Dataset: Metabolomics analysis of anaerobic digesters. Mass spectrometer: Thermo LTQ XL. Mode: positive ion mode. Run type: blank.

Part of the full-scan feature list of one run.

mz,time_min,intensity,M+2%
194.669,12.85,6.5e3,-
241.049,12.87,1.1e4,-
163.132,12.87,9.9e3,-
214.083,12.88,1.3e4,-
59.047,12.88,7.9e3,-
158.985,12.88,6.8e3,-
136.940,12.90,3.6e5,-
164.079,12.90,1.0e4,-
568.331,12.93,1.3e4,-
144.982,12.93,8.7e3,-
306.263,12.94,7.8e3,-
69.045,12.94,6.4e3,-
326.067,12.96,6.6e4,-
286.107,12.96,4.1e4,-
112.895,12.96,3.8e4,-
200.018,12.96,7.4e3,-
286.106,12.97,4.2e4,-
286.122,12.99,4.0e4,-
193.144,12.99,1.2e4,-
286.091,12.99,9.7e3,-
451.214,12.99,5.6e3,-
289.113,13.00,1.7e4,-
269.097,13.00,7.7e3,-
193.141,13.00,7.2e3,-
419.276,13.02,1.3e4,-
194.669,13.02,7.6e3,-
114.091,13.03,1.5e4,-
164.140,13.03,1.3e4,-
499.372,13.03,6.2e3,-
309.099,13.05,1.2e4,-
222.005,13.05,8.7e3,-
202.027,13.05,5.3e3,-
165.109,13.06,2.4e5,-
327.070,13.06,1.1e4,-
130.058,13.06,5.8e3,-
288.117,13.08,3.0e4,-
224.128,13.08,1.4e4,-
168.122,13.08,1.1e4,-
146.099,13.08,1.1e4,-
207.159,13.08,1.1e4,-
131.162,13.08,7.0e3,-
240.999,13.09,1.2e4,-
324.077,13.09,1.1e4,-
174.886,13.09,6.0e3,-
286.130,13.11,1.6e4,-
199.180,13.11,1.1e4,-
60.349,13.11,6.0e3,-
286.127,13.12,1.9e4,-
309.098,13.14,1.2e4,-
124.086,13.14,1.1e4,-
98.975,13.14,1.1e4,-
94.929,13.14,7.2e3,-
165.109,13.15,2.1e5,-
268.103,13.17,2.7e4,-
281.189,13.17,9.2e3,-
139.991,13.17,6.9e3,-
64.015,13.18,2.0e5,-
164.106,13.18,7.5e4,-
286.107,13.18,4.0e4,-
324.076,13.18,1.2e4,-
167.110,13.18,1.0e4,-
362.025,13.18,9.1e3,-
59.047,13.18,7.5e3,-
88.075,13.20,1.0e5,-
164.140,13.20,1.4e4,-
164.079,13.20,1.4e4,-
289.113,13.20,1.3e4,-
325.073,13.21,7.3e4,-
77.071,13.21,2.2e4,-
151.096,13.21,1.7e4,-
79.990,13.21,1.4e4,-
158.985,13.21,1.1e4,-
153.090,13.21,8.5e3,-
172.152,13.21,7.3e3,-
284.084,13.23,1.3e4,-
306.263,13.23,7.5e3,-
146.094,13.24,2.2e4,-
274.274,13.26,9.0e3,-
124.095,13.27,2.2e4,-
286.128,13.28,1.5e4,-
164.124,13.28,1.2e4,-
98.975,13.28,1.1e4,-
192.052,13.28,1.0e4,-
207.159,13.28,9.7e3,-
590.425,13.28,8.6e3,-
164.106,13.30,6.5e4,-
268.098,13.30,4.0e4,-
164.140,13.30,1.8e4,-
164.079,13.30,1.7e4,-
286.099,13.30,1.7e4,-
463.302,13.30,1.3e4,-
164.099,13.30,1.3e4,-
466.622,13.30,1.2e4,-
286.101,13.30,9.6e3,-
194.669,13.30,6.5e3,-
114.091,13.31,1.5e4,-
136.941,13.31,9.4e3,-
302.305,13.31,8.4e3,-
59.073,13.31,6.8e3,-
286.107,13.33,3.5e4,-
255.989,13.33,1.1e4,-
105.042,13.33,6.8e3,-
165.109,13.34,2.5e5,-
267.172,13.34,1.1e4,-
163.132,13.34,6.8e3,-
435.250,13.36,2.7e4,-
241.528,13.36,1.2e4,-
243.287,13.36,9.1e3,-
362.026,13.37,1.3e4,-
197.955,13.37,7.0e3,-
365.157,13.37,5.6e3,-
109.075,13.39,9.9e3,-
286.122,13.40,2.6e4,-
268.096,13.40,2.1e4,-
193.144,13.40,9.7e3,-
165.109,13.42,2.7e5,-
306.264,13.42,1.3e4,-
96.921,13.42,1.1e4,-
503.375,13.42,8.9e3,-
178.125,13.46,4.7e4,-
112.895,13.46,3.7e4,-
480.279,13.46,1.6e4,-
164.120,13.46,1.5e4,-
158.986,13.46,1.1e4,-
305.087,13.46,1.1e4,-
193.141,13.46,7.4e3,-
507.328,13.48,1.4e4,-
277.105,13.48,1.1e4,-
200.018,13.48,1.0e4,-
82.970,13.48,9.7e3,-
139.991,13.48,8.2e3,-
214.083,13.48,7.6e3,-
147.093,13.48,5.7e3,-
326.068,13.49,4.4e4,-
112.896,13.51,4.2e4,-
114.893,13.51,1.1e4,-
199.180,13.51,7.8e3,-
153.090,13.51,7.1e3,-
77.071,13.52,2.4e4,-
370.295,13.52,1.4e4,-
289.113,13.54,1.8e4,-
105.042,13.54,7.1e3,-
181.028,13.55,1.7e5,-
114.892,13.55,1.4e4,-
114.091,13.55,1.3e4,-
263.178,13.55,1.1e4,-
131.162,13.55,9.4e3,-
365.157,13.55,9.3e3,-
136.940,13.57,3.6e5,-
165.109,13.57,3.4e5,-
74.096,13.57,1.5e5,-
83.060,13.57,1.1e4,-
321.131,13.57,1.1e4,-
163.133,13.57,7.2e3,-
192.141,13.58,9.9e4,-
234.917,13.58,1.3e4,-
118.086,13.60,2.1e4,-
207.159,13.60,8.8e3,-
98.975,13.61,2.8e4,-
284.085,13.61,1.2e4,-
164.106,13.63,7.0e4,-
197.955,13.63,1.8e4,-
192.544,13.63,1.2e4,-
79.991,13.63,1.1e4,-
150.094,13.64,1.8e4,-
164.115,13.66,3.2e4,-
200.014,13.66,1.6e4,-
104.107,13.66,1.4e4,-
162.989,13.66,1.1e4,-
165.109,13.67,3.0e5,-
158.012,13.67,2.4e5,-
260.957,13.67,1.1e4,-
223.010,13.67,1.1e4,-
330.336,13.67,9.6e3,-
81.988,13.69,5.5e4,-
241.529,13.69,2.6e4,-
146.099,13.69,1.4e4,-
172.907,13.69,8.9e3,-
503.376,13.69,6.9e3,-
200.017,13.70,3.7e4,-
164.171,13.70,2.0e4,-
164.049,13.70,1.7e4,-
262.042,13.70,1.5e4,-
320.523,13.70,1.2e4,-
261.047,13.70,9.6e3,-
356.940,13.70,8.8e3,-
114.091,13.72,1.6e4,-
81.520,13.72,1.2e4,-
222.026,13.72,1.1e4,-
222.152,13.72,9.9e3,-
159.015,13.72,9.2e3,-
185.021,13.73,1.1e4,-
259.060,13.73,8.1e3,-
256.947,13.75,1.5e4,-
194.669,13.75,6.4e3,-
183.047,13.76,3.6e4,-
202.019,13.76,1.7e4,-
120.966,13.76,1.3e4,-
277.105,13.76,1.0e4,-
590.426,13.76,9.1e3,-
